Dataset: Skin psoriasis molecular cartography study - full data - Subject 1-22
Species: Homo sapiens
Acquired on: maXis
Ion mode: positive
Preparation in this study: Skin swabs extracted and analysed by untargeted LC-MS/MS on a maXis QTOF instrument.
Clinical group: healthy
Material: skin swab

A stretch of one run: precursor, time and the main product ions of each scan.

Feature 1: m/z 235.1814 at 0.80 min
86.0991 37
87.1054 10
141.0503 12
177.9842 14
210.9628 14
229.9370 7
235.1825 100

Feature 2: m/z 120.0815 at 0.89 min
109.5286 7
120.0805 100

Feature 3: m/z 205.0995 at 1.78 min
118.0646 9
146.0586 14
159.0890 4
159.9741 4
170.0651 3
188.0698 100
189.0722 13
205.0966 15

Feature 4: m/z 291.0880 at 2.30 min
105.0694 29
111.0424 30
123.0443 70
139.0387 100
140.0382 29
147.0474 52
169.0508 25
179.0737 24
195.0989 28
207.0669 27
235.0476 10
261.0707 36
278.9525 5

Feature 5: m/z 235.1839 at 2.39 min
86.0957 100
87.0980 27
104.1096 55
141.0971 39
190.9706 47

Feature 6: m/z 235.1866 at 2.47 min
86.0960 100
136.0829 43
139.0852 70
158.1037 40
177.0830 37
195.1197 99

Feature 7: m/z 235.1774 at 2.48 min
86.0975 100
87.0959 18
201.1034 28

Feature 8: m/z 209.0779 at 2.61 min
107.0689 21
124.0862 41
164.1128 100
186.9603 94

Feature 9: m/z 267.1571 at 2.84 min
145.0670 8
161.0912 10
189.0890 15
199.0872 9
204.0787 5
233.1502 7
234.0557 9
249.1100 88
250.1155 26
251.1238 8
253.9289 18
267.1558 100

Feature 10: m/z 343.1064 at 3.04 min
101.0632 25
117.0681 14
123.1180 11
144.1087 19
145.0506 23
179.0698 22
181.0507 100
182.0545 35
213.0288 15
213.1577 19
214.1795 8
215.1047 13
255.1178 9
257.9951 12
273.1022 11
302.0825 5
307.2352 7
325.0897 31
326.1542 8
339.0773 9
341.1582 9
341.1996 21

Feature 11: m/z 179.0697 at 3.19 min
103.0526 17
147.0457 43
148.0263 11
150.0088 15
161.0608 51
179.0660 100

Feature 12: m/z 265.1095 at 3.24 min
143.9908 9
157.0595 14
173.0644 17
189.1124 7
190.0296 5
190.0611 14
191.0715 11
201.1319 8
202.0057 6
204.0858 9
205.0879 100
206.0849 19
209.1161 11
217.0860 19
217.1241 11
218.0849 20
219.0214 6
219.0952 10
223.0895 9
223.1083 10
249.2798 4

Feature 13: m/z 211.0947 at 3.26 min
107.0916 8
124.0853 8
128.0677 7
135.1119 5
153.0194 2
168.0707 9
186.9627 11
192.0751 8
192.9366 9
193.1179 7
193.1553 6
211.0941 100

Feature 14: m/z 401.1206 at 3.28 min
115.9586 14
157.0804 15
171.1402 16
181.0464 18
242.0392 15
247.0728 15
253.9855 9
297.1439 6
335.0869 10
347.1874 14
371.9683 17
383.1573 14
399.1548 23
399.1830 13
399.2192 12
401.1213 100

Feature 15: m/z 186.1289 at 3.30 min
75.0250 32
85.0636 18
109.0332 31
109.1005 21
127.0976 40
145.1018 10
163.1150 100
164.1188 20
165.1159 25
181.1315 22
182.1235 32

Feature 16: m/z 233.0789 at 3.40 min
86.0960 24
133.9665 8
176.0762 6
182.9944 8
190.9545 10
217.1096 4
233.0762 100

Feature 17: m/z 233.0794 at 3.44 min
153.9888 7
174.0643 12
207.0487 13
231.1504 9
233.0806 100

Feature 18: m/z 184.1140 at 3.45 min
118.9393 9
143.9918 11
156.1380 4
159.9642 26
161.0992 59
163.1182 10
179.1101 14
180.1703 3
184.1162 100

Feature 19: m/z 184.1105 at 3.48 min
77.0068 41
97.9662 24
131.9725 33
142.9664 44
143.0918 100
149.9914 48
159.9687 39
161.1042 72
165.1325 23
179.1110 34

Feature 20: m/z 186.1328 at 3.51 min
99.0626 10
105.9341 5
119.9970 11
127.0940 15
163.1150 100
163.9359 6
165.1278 5
169.0038 7
181.1146 6
181.1284 7
186.1338 40

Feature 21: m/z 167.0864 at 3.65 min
101.0681 9
102.9676 8
124.0833 9
125.9886 33
151.1003 13
163.0080 12
167.0839 100

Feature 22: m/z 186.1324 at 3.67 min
95.0858 11
125.0641 13
127.0948 22
145.1069 18
161.1004 9
163.1147 100
164.1155 22
167.0746 8
169.1201 8
177.0248 5
181.1244 37
182.1277 6
186.1319 65

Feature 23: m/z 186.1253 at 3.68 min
95.0147 8
121.0668 24
127.0934 12
140.1033 10
145.1047 7
163.1158 100
164.1173 21
181.1261 28
181.9491 7
186.1287 67

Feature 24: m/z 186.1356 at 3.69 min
77.0016 9
89.9403 19
107.0466 7
109.1004 14
135.9484 8
139.1134 9
142.1626 8
145.1066 24
151.0028 10
151.1059 4
163.1164 100
164.1138 14
181.0254 4
181.1260 16

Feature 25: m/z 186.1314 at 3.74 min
83.0840 11
95.0158 6
139.9990 7
146.1085 7
163.1144 100
164.0105 3
164.1118 9
181.1269 19
186.1304 80

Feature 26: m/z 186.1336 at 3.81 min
79.0200 6
93.0363 5
128.0974 9
144.0004 4
145.1052 17
154.9869 4
163.1153 100
164.1167 3
181.1281 12
183.1394 4

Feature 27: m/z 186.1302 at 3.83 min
75.0250 6
95.0169 4
99.0636 3
127.0942 11
128.1039 6
145.1097 5
161.9611 4
163.1147 100
164.1083 4
165.1104 7
170.1553 5
181.1247 18
182.1314 5
184.1420 3
186.1331 50

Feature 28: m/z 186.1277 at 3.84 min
79.0190 6
95.0125 4
99.0606 5
114.9720 7
145.1024 14
149.0949 5
163.0068 6
163.0398 4
163.1160 100
163.8202 3
164.1150 15
181.1266 28
184.0574 5

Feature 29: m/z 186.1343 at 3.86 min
79.0212 13
85.0619 7
95.0157 7
126.0548 6
145.1056 7
145.9330 7
161.9689 5
162.1000 6
163.1150 100
164.1086 6
179.8053 7
181.0126 5
181.1261 30

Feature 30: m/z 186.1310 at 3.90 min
101.0456 5
107.0567 6
135.0844 6
145.1078 7
162.9699 4
163.1170 100
164.1161 10
181.1247 42
186.1291 73

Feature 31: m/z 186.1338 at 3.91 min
79.0213 4
145.1052 4
153.9592 6
163.1139 100
163.9398 7
164.1174 4
165.1244 14
179.0282 8
181.1256 38
182.1225 3

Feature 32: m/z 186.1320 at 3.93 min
95.0169 7
99.0645 7
121.0622 4
127.0969 4
135.0850 3
145.1024 21
163.1151 100
164.1050 5
164.1223 7
165.1103 5
165.1287 6
169.0844 5
176.0260 4
181.1229 30
181.9516 3
186.1310 44

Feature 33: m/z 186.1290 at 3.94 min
75.0274 8
93.0346 8
121.0663 7
127.0949 19
143.9954 6
144.0665 6
153.0175 8
163.1143 65
164.1163 17
180.0252 8
181.1227 41
186.1304 100

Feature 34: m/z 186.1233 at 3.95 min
90.0417 8
93.0345 7
97.0462 7
99.0701 15
127.0933 5
143.0887 6
145.1053 14
163.1153 100
164.1155 19
165.1190 8
168.1436 4
181.1224 43

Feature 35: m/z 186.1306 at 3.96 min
79.0234 8
99.0606 9
117.0701 8
127.0906 12
145.1038 24
163.1151 100
163.9374 8
164.1152 16
165.1112 7
169.0814 5
181.1242 39
181.9546 3
186.1283 71

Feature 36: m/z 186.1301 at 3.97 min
75.0264 5
83.0889 3
95.0157 3
97.0462 3
117.0734 3
127.0940 18
128.9465 4
129.0707 6
143.0844 4
144.0921 4
145.1044 18
148.1130 3
161.0965 4
163.1151 100
164.1186 16
164.9983 4
165.1194 4
181.1224 31
182.1214 8
186.1317 70

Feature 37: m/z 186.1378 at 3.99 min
77.0060 10
89.0417 5
116.9724 5
127.0913 11
145.1050 25
161.0970 5
163.1138 100
164.1193 11
181.1267 21
182.1299 6

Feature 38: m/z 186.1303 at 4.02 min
93.0369 4
99.0624 8
134.0104 6
135.0800 4
145.1027 13
163.1144 100
164.1202 13
165.1246 9
177.0187 7
181.1228 23
182.1242 5
183.1200 4
186.1295 95

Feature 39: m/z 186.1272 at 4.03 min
83.0868 7
107.0552 5
121.0654 7
127.0987 8
145.1037 10
145.9243 4
163.1138 100
163.9442 4
164.1174 6
181.1268 23
182.1240 6

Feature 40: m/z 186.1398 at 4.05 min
79.0207 4
107.0484 3
127.0962 11
145.1037 8
163.1141 100
164.1184 11
167.1083 5
181.1259 21
182.1249 3

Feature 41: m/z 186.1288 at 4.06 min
91.0404 4
103.0637 5
123.1199 6
127.0930 11
139.0828 3
145.1081 19
163.1148 100
163.9384 3
164.1177 10
165.1192 4
181.1270 28
181.9497 7
182.1247 6
186.1317 59

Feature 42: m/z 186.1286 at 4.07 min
79.0199 4
93.0401 4
99.0622 6
127.0933 7
145.1083 24
159.9885 3
163.1152 100
164.1150 8
181.1263 36
182.1308 3
186.1312 73

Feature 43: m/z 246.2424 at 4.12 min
245.0014 4
245.0975 11
246.2413 100
246.5131 1
246.6468 2

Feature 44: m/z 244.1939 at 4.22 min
109.1032 16
156.1445 17
163.1504 19
185.0349 14
191.1069 35
226.1784 100
226.2239 25
227.1721 31
227.2180 17
229.1385 15

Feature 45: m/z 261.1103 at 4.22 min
220.9318 6
224.1722 5
261.1092 100

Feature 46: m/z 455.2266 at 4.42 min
147.0827 7
189.1049 8
193.0872 8
209.1548 8
211.0908 6
240.0784 10
251.1800 3
267.1171 10
297.1635 6
302.1462 9
325.1676 5
369.1830 2
371.1851 3
397.1978 6
406.2839 4
417.2658 4
421.2172 5
431.2570 7
453.2192 5
455.2295 100

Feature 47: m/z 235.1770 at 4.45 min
86.0903 5
176.1237 7
177.1262 7
179.0677 6
217.1439 11
229.9950 7
235.1799 100

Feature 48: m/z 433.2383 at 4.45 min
92.0582 9
97.0986 8
131.0817 6
156.1083 9
171.1013 6
172.0994 15
175.0753 6
181.0834 6
189.1146 12
191.1175 7
227.1259 100
228.1226 8
245.1433 27
246.1377 22
249.1119 6
275.2006 6
295.1967 6
385.1705 6
397.2410 10
415.2346 41
416.2396 26
431.2454 6

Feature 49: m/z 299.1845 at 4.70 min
225.1819 11
240.2316 100
241.2382 20
245.8770 6
255.0681 16
255.1182 5
255.1467 9
257.2450 14
263.2007 4
299.1864 42

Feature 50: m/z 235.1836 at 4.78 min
86.1000 16
189.0530 5
212.9480 3
218.0412 3
235.1818 100

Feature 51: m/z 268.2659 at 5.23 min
103.0447 23
190.0427 30
268.2676 100

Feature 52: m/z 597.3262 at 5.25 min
221.0996 15
275.1999 6
279.2112 3
300.2339 8
309.2320 11
325.1373 7
351.2112 6
368.1220 15
388.2483 11
409.2331 13
411.2350 8
425.1785 16
432.9426 10
437.1830 10
480.2285 10
497.0984 7
545.3263 4
580.1818 7
583.3446 14
595.0167 7
595.3581 20
597.3221 100

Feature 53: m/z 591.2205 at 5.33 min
124.0870 16
137.0574 59
171.1027 23
189.0924 44
201.1588 18
203.1098 41
205.0514 35
223.0847 30
245.1504 23
247.0554 100
248.0663 19
265.1450 18
286.1328 16
325.1519 33
327.1592 70
329.1355 22
335.2176 23
385.2357 26
405.2065 21
467.1566 17
555.3188 29
573.3384 24

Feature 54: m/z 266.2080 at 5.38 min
266.2068 100

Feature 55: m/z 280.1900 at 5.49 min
109.0681 56
125.1343 46
150.0139 74
219.0575 69
219.1715 66
243.0451 74
252.2670 40
261.1813 70
264.2686 100

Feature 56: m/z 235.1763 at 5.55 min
86.0955 100
87.1073 43
107.0831 24
119.0506 51
125.0285 23
176.9746 21

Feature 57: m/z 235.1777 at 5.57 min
86.0966 40
210.9588 7
212.9436 14
217.1086 10
233.1639 4
235.1806 100

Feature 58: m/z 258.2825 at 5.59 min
76.0389 10
107.0831 9
183.1825 3
192.9117 4
241.1109 6
258.2811 100

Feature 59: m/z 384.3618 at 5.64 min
91.0002 7
119.0516 3
137.0976 8
173.1445 8
243.0807 4
256.0873 7
260.9647 3
261.0428 5
271.1068 5
282.2807 100
283.2812 5
284.2789 4
293.1944 5
331.2095 4
333.2809 4
347.1797 6
349.2336 3
365.2840 4
366.3546 6
367.3343 6
369.2396 4

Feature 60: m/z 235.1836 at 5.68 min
86.1002 19
210.9545 5
217.0082 3
217.1570 4
229.9875 5
235.1798 100

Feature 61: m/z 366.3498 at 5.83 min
154.1311 12
193.1202 10
282.2811 100
283.2827 10
296.2965 7
315.1793 7
327.1538 5
327.9029 10
344.1451 5
345.2112 33
366.3456 97

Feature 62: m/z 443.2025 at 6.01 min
113.0994 17
141.0907 8
161.0943 9
191.0695 10
231.2099 12
239.1757 8
311.1881 7
339.2254 5
355.1655 8
424.3281 5
425.2038 7
441.2141 10
443.2086 100

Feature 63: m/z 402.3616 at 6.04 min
83.0482 3
97.1087 3
131.0771 5
151.1051 5
199.1460 4
255.1961 3
283.2638 100
284.2655 11
285.2691 5
297.2946 6
320.2856 4
